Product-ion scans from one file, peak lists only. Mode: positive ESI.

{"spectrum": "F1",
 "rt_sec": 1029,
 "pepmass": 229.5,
 "peak_list": {"69.9": 47,"99.9": 25,"115.9": 13,"117.9": 34,"155.9": 12,"167.8": 484,"168.9": 41,"181.0": 33,"183.0": 24,"186.0": 245,"187.9": 23,"205.8": 71,"207.0": 12,"210.3": 13,"211.0": 1000,"212.0": 143,"213.1": 44}}

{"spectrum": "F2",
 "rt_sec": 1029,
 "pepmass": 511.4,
 "peak_list": {"156.0": 25,"229.0": 29,"289.0": 21,"329.0": 48,"330.1": 38,"331.0": 62,"349.0": 20,"350.1": 19,"363.0": 43,"363.9": 32,"365.1": 445,"366.1": 22,"392.2": 55,"393.3": 291,"394.3": 1000,"427.0": 20,"464.9": 117,"475.0": 21,"476.2": 91,"492.1": 82,"493.1": 74,"494.0": 171}}

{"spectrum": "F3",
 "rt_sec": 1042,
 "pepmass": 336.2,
 "peak_list": {"120.9": 42,"152.9": 23,"156.9": 20,"161.0": 43,"163.9": 159,"172.9": 59,"174.9": 31,"197.9": 22,"199.0": 1000,"205.0": 109,"206.9": 19,"216.0": 229,"217.0": 16,"239.0": 18,"267.0": 18,"276.1": 194,"277.1": 56,"294.1": 55,"307.1": 21,"317.0": 111,"318.1": 150,"319.0": 118}}

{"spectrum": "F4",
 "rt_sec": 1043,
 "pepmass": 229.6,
 "peak_list": {"69.9": 43,"99.9": 21,"116.0": 13,"118.0": 37,"155.9": 12,"167.9": 470,"168.9": 38,"181.0": 28,"183.1": 21,"186.1": 281,"188.0": 30,"205.9": 56,"206.9": 14,"211.0": 1000,"212.0": 149,"213.2": 48}}

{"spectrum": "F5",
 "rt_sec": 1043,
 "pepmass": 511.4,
 "peak_list": {"156.0": 33,"229.0": 36,"289.1": 42,"321.1": 19,"329.1": 26,"330.1": 74,"331.0": 81,"346.1": 19,"349.1": 47,"363.0": 57,"364.1": 48,"365.1": 279,"392.3": 78,"393.3": 309,"394.3": 1000,"427.0": 21,"465.0": 96,"475.1": 29,"476.2": 92,"492.1": 95,"493.1": 79,"494.1": 162}}

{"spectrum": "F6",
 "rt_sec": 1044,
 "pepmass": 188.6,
 "peak_list": {"59.9": 14,"95.9": 35,"123.9": 1000,"124.9": 43,"129.0": 21,"130.0": 30,"143.0": 12,"143.9": 23,"146.0": 26,"159.9": 17,"165.6": 23,"166.4": 12,"169.9": 136,"171.0": 209,"172.0": 21}}

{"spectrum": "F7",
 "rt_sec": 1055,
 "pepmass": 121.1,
 "peak_list": {"57.8": 134,"58.9": 196,"59.9": 79,"61.0": 31,"73.8": 272,"93.0": 16,"101.9": 1000,"102.9": 85,"108.7": 96,"109.5": 28,"112.3": 11,"117.6": 13}}

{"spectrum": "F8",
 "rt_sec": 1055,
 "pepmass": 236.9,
 "peak_list": {"109.9": 41,"110.9": 32,"117.9": 812,"118.9": 768,"119.9": 136,"131.9": 42,"132.9": 193,"148.9": 1000,"149.9": 66,"162.1": 21,"163.0": 92,"165.9": 62,"166.9": 131,"176.9": 182,"191.0": 34,"192.0": 443,"192.9": 54,"208.0": 131,"209.0": 50,"218.0": 74,"219.0": 108,"220.0": 36}}

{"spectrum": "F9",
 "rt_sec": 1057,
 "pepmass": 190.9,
 "peak_list": {"83.9": 51,"121.9": 90,"122.9": 1000,"136.9": 104,"163.1": 183,"173.0": 219,"174.2": 25}}

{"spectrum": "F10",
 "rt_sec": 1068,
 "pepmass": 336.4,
 "peak_list": {"120.9": 43,"153.1": 19,"156.0": 20,"161.0": 37,"163.9": 148,"173.0": 66,"174.8": 33,"198.0": 16,"199.0": 1000,"200.1": 32,"205.0": 114,"207.0": 23,"216.1": 204,"217.1": 26,"239.0": 23,"276.1": 161,"277.1": 57,"293.1": 19,"294.1": 67,"317.0": 67,"318.1": 150,"319.0": 128}}

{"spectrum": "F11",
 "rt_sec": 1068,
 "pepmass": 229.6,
 "peak_list": {"69.9": 50,"99.9": 19,"116.0": 18,"118.0": 31,"159.0": 10,"167.9": 473,"168.9": 39,"181.0": 34,"183.0": 24,"184.1": 13,"186.0": 240,"187.9": 24,"205.9": 66,"207.0": 12,"210.9": 1000,"212.0": 103,"213.0": 32}}

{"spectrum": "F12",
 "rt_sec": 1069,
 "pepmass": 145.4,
 "peak_list": {"80.9": 38,"85.9": 28,"86.9": 62,"97.0": 76,"98.0": 59,"99.0": 362,"102.0": 37,"104.0": 82,"115.0": 28,"116.9": 261,"117.9": 1000,"127.0": 67,"128.1": 301,"128.9": 114,"131.0": 57,"132.1": 31,"133.9": 116,"134.5": 44,"135.8": 32,"136.6": 45,"139.6": 35,"142.6": 114}}

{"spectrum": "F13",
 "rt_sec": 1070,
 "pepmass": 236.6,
 "peak_list": {"109.9": 133,"111.1": 27,"118.0": 1000,"119.0": 397,"132.0": 61,"132.9": 103,"137.9": 34,"148.9": 500,"162.0": 161,"163.0": 52,"166.0": 291,"166.9": 79,"176.9": 79,"189.9": 46,"191.0": 36,"192.0": 230,"193.0": 35,"207.0": 166,"208.1": 67,"217.0": 54,"218.0": 43,"219.0": 27}}

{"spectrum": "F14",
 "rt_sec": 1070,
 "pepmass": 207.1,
 "peak_list": {"69.9": 36,"108.8": 20,"109.9": 46,"111.9": 35,"113.0": 15,"138.1": 21,"139.0": 30,"142.8": 15,"162.0": 617,"163.0": 299,"188.9": 53,"189.9": 1000,"191.0": 380}}

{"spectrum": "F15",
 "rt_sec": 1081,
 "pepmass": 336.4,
 "peak_list": {"120.9": 40,"153.0": 22,"156.0": 23,"157.0": 20,"161.0": 30,"163.9": 134,"173.0": 64,"175.0": 22,"199.0": 1000,"200.0": 45,"205.0": 96,"206.9": 24,"216.0": 220,"217.0": 28,"220.0": 21,"239.1": 21,"276.1": 174,"277.1": 65,"294.1": 69,"317.0": 60,"318.1": 129,"319.0": 132}}

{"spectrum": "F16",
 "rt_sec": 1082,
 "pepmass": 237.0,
 "peak_list": {"109.9": 65,"110.9": 48,"118.0": 704,"118.9": 651,"119.9": 89,"132.0": 46,"132.9": 146,"148.8": 1000,"149.9": 57,"162.0": 25,"163.0": 99,"165.9": 96,"166.9": 132,"176.9": 173,"191.0": 62,"192.0": 388,"193.0": 82,"208.1": 142,"209.0": 28,"218.0": 74,"219.0": 107,"220.0": 39}}

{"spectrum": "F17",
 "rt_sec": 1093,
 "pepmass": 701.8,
 "peak_list": {"201.0": 136,"319.2": 582,"320.3": 83,"359.0": 38,"360.0": 30,"383.2": 485,"384.2": 103,"386.3": 32,"401.2": 370,"402.2": 77,"479.0": 33,"501.4": 314,"502.5": 92,"519.4": 1000,"520.3": 168,"580.0": 111,"582.3": 49,"583.3": 462,"584.4": 121,"657.4": 46,"683.4": 78,"684.5": 31}}

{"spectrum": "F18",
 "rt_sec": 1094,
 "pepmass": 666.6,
 "peak_list": {"341.1": 145,"423.2": 145,"465.1": 155,"476.2": 151,"477.2": 196,"480.3": 165,"493.2": 268,"505.2": 139,"520.2": 250,"523.2": 1000,"524.2": 286,"538.2": 235,"550.3": 347,"567.3": 223,"590.2": 333,"605.3": 984,"606.3": 339,"619.3": 671,"620.2": 267,"623.2": 129,"647.2": 971,"648.2": 327}}

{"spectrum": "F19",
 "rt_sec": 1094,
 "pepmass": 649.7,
 "peak_list": {"307.1": 136,"325.1": 189,"365.2": 98,"447.1": 118,"449.2": 122,"461.2": 105,"477.2": 183,"489.2": 263,"504.3": 136,"507.2": 696,"508.3": 166,"522.2": 113,"549.3": 152,"550.3": 151,"567.3": 175,"574.3": 179,"589.4": 559,"590.3": 147,"603.4": 488,"604.3": 176,"631.3": 1000,"632.3": 294}}

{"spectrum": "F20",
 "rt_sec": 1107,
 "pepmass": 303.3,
 "peak_list": {"117.9": 38,"122.9": 81,"184.9": 84,"186.1": 105,"212.2": 55,"230.0": 46,"230.9": 129,"241.1": 97,"242.1": 31,"243.0": 264,"244.1": 122,"245.1": 198,"256.2": 61,"256.9": 549,"258.0": 88,"259.1": 161,"260.1": 93,"260.9": 64,"284.1": 256,"285.0": 1000,"286.0": 270,"287.1": 374}}

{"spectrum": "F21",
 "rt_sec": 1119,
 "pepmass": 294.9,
 "peak_list": {"110.9": 169,"111.9": 31,"119.9": 51,"130.9": 87,"140.1": 17,"155.9": 21,"157.0": 1000,"158.0": 307,"164.0": 41,"165.9": 24,"174.0": 101,"174.9": 24,"176.0": 27,"205.1": 17,"206.0": 32,"225.9": 32,"250.1": 19,"251.0": 19,"267.0": 17,"276.1": 85,"277.1": 147,"278.1": 19}}

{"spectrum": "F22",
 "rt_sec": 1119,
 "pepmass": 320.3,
 "peak_list": {"104.9": 78,"173.9": 135,"191.0": 173,"201.1": 421,"202.0": 171,"204.0": 249,"214.1": 69,"245.9": 160,"250.9": 319,"259.0": 658,"260.0": 146,"261.0": 202,"273.0": 90,"274.0": 74,"275.2": 173,"276.2": 143,"277.0": 170,"293.0": 133,"301.0": 1000,"302.1": 421,"303.1": 571,"304.1": 109}}

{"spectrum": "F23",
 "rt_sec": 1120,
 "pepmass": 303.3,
 "peak_list": {"122.9": 59,"139.9": 39,"185.1": 79,"186.1": 70,"212.1": 51,"231.1": 86,"240.0": 43,"241.0": 121,"242.0": 46,"243.1": 283,"244.1": 93,"245.1": 186,"256.2": 72,"256.9": 399,"258.0": 89,"259.0": 189,"260.2": 95,"261.0": 65,"284.1": 370,"285.0": 1000,"286.0": 287,"287.1": 425}}

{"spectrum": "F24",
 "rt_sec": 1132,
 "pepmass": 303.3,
 "peak_list": {"122.8": 66,"140.1": 37,"185.0": 88,"185.9": 75,"212.2": 101,"231.1": 114,"241.0": 105,"242.1": 45,"243.0": 222,"244.0": 95,"245.1": 211,"256.2": 48,"256.9": 431,"258.0": 92,"259.1": 178,"260.1": 91,"260.9": 82,"262.0": 45,"284.2": 232,"285.0": 1000,"286.0": 295,"287.0": 479}}

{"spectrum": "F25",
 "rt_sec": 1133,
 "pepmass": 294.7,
 "peak_list": {"110.9": 165,"112.0": 38,"119.9": 27,"130.9": 67,"140.0": 11,"155.9": 16,"156.9": 1000,"157.9": 242,"163.9": 33,"165.9": 18,"173.9": 70,"175.0": 28,"176.0": 24,"205.1": 13,"206.0": 22,"226.0": 24,"248.1": 22,"250.0": 13,"276.1": 61,"277.0": 131,"278.1": 22}}

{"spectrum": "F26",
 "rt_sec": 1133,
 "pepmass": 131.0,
 "peak_list": {"55.8": 146,"57.1": 30,"59.0": 275,"72.8": 1000,"74.0": 68,"83.7": 33,"88.1": 152,"90.0": 990,"96.9": 105,"99.8": 83,"102.0": 73}}

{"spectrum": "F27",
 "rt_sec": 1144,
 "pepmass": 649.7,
 "peak_list": {"307.0": 114,"325.0": 200,"447.2": 116,"449.2": 155,"460.2": 134,"464.3": 100,"477.2": 208,"489.2": 225,"504.2": 161,"507.2": 801,"508.2": 182,"522.2": 161,"549.4": 123,"550.3": 161,"567.3": 160,"574.3": 209,"589.3": 512,"590.3": 127,"603.3": 511,"604.3": 165,"631.3": 1000,"632.3": 325}}

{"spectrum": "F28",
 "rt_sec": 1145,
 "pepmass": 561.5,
 "peak_list": {"165.0": 50,"183.0": 42,"201.0": 581,"243.1": 839,"319.2": 1000,"361.1": 636,"371.9": 44,"376.1": 77,"392.1": 96,"401.2": 276,"402.3": 38,"414.0": 258,"415.0": 200,"421.0": 38,"433.1": 42,"443.2": 792,"477.0": 43,"517.0": 60,"525.1": 70,"542.2": 229,"543.1": 305,"544.0": 204}}

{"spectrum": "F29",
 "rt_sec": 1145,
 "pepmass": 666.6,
 "peak_list": {"423.1": 123,"465.1": 145,"476.2": 120,"477.2": 108,"493.2": 188,"520.1": 141,"523.1": 1000,"524.2": 175,"525.2": 120,"538.1": 171,"549.2": 109,"550.3": 207,"567.3": 208,"590.3": 310,"605.3": 834,"606.3": 241,"607.4": 111,"619.3": 454,"620.4": 189,"647.3": 729,"648.3": 279,"649.3": 142}}

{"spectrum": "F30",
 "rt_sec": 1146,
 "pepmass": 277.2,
 "peak_list": {"132.2": 126,"139.9": 471,"157.0": 341,"166.0": 127,"175.0": 152,"185.2": 115,"192.2": 163,"205.0": 361,"207.1": 119,"217.0": 210,"220.9": 406,"230.1": 631,"232.1": 149,"233.1": 473,"234.2": 410,"235.1": 297,"245.1": 1000,"246.0": 281,"248.0": 599,"249.0": 434,"258.1": 584,"259.1": 978}}

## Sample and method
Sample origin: Streptomyces coelicolor
Acquired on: LTQ FT
Preparation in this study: nanoDESI-MS directly from colonies on agar; polar and non-polar extraction solvents; LTQ FT instrument.
Study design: Streptomyces coelicolor colonies on agar were analysed by nanoDESI-MS to test the effect of an actinobacterial signaling metabolite (HYM) compared with untreated controls. Colonies were sampled over several days in polar and non-polar modes.
Method: nanoDESI-MS polar
Treatment: untreated control
Material: colony on agar
Time: day 4
Data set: Streptomyces coelicolor vs. bacterial signaling molecules
MassIVE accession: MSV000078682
